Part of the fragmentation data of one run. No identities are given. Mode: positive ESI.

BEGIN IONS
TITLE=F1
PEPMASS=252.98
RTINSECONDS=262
140.92 13
175.94 13
177.90 16
185.91 16
194.91 16
198.93 100
216.94 61
217.93 13
234.95 27
252.94 13
END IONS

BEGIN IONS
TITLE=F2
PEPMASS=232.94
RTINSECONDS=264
155.92 20
176.90 18
190.95 28
191.94 21
194.90 21
198.20 19
198.93 100
199.43 18
216.55 22
216.94 49
END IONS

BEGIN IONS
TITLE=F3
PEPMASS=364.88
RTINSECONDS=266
140.14 100
148.67 49
150.06 42
184.94 49
252.18 69
273.86 41
305.13 41
318.23 41
327.64 41
363.18 55
END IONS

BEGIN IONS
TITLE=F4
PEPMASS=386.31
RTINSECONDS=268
70.79 61
194.91 60
214.91 100
252.93 61
272.89 63
282.87 84
310.88 68
318.91 73
319.52 60
346.90 67
END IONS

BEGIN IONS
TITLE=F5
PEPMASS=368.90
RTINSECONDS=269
131.09 59
194.91 57
220.80 59
263.55 64
283.09 68
286.38 59
322.98 63
336.88 100
348.85 61
354.88 68
END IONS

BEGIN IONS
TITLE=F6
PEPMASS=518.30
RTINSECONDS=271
177.14 26
202.07 47
203.07 30
271.59 26
321.47 26
334.52 28
339.48 35
424.59 27
474.30 34
518.26 100
END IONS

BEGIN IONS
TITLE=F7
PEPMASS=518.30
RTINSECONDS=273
233.61 43
240.01 44
359.19 45
368.46 47
383.80 44
385.10 51
392.86 52
421.80 48
422.92 69
518.26 100
END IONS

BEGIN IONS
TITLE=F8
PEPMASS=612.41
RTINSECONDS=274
182.09 32
184.07 32
186.12 35
246.07 32
379.35 33
381.34 37
422.04 32
425.26 33
610.34 56
612.37 100
END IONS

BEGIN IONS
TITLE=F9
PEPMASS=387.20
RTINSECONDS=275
222.92 86
259.10 58
282.87 100
300.89 63
310.88 56
312.87 55
316.85 59
318.90 90
327.90 60
328.88 76
END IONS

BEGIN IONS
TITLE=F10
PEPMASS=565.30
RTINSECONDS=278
137.06 21
184.07 100
277.19 43
318.93 19
351.22 31
363.27 19
374.85 21
383.25 22
441.49 20
565.26 50
END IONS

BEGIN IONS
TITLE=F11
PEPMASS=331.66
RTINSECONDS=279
51.88 51
136.93 84
140.15 86
192.02 54
225.40 59
238.01 55
242.91 56
260.89 54
290.90 100
329.88 79
END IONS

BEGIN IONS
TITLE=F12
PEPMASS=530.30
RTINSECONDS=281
141.05 22
202.06 47
305.11 24
368.14 21
369.20 25
386.85 21
395.48 34
440.01 27
470.79 28
530.27 100
END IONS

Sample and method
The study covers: Acropora yongei, Pocillopora damicornis, Bryopsis, Halimeda
MS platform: maXis
Method: maXis instrument
Data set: coral-algae laboratory interaction experiments
Keywords: coral, algae
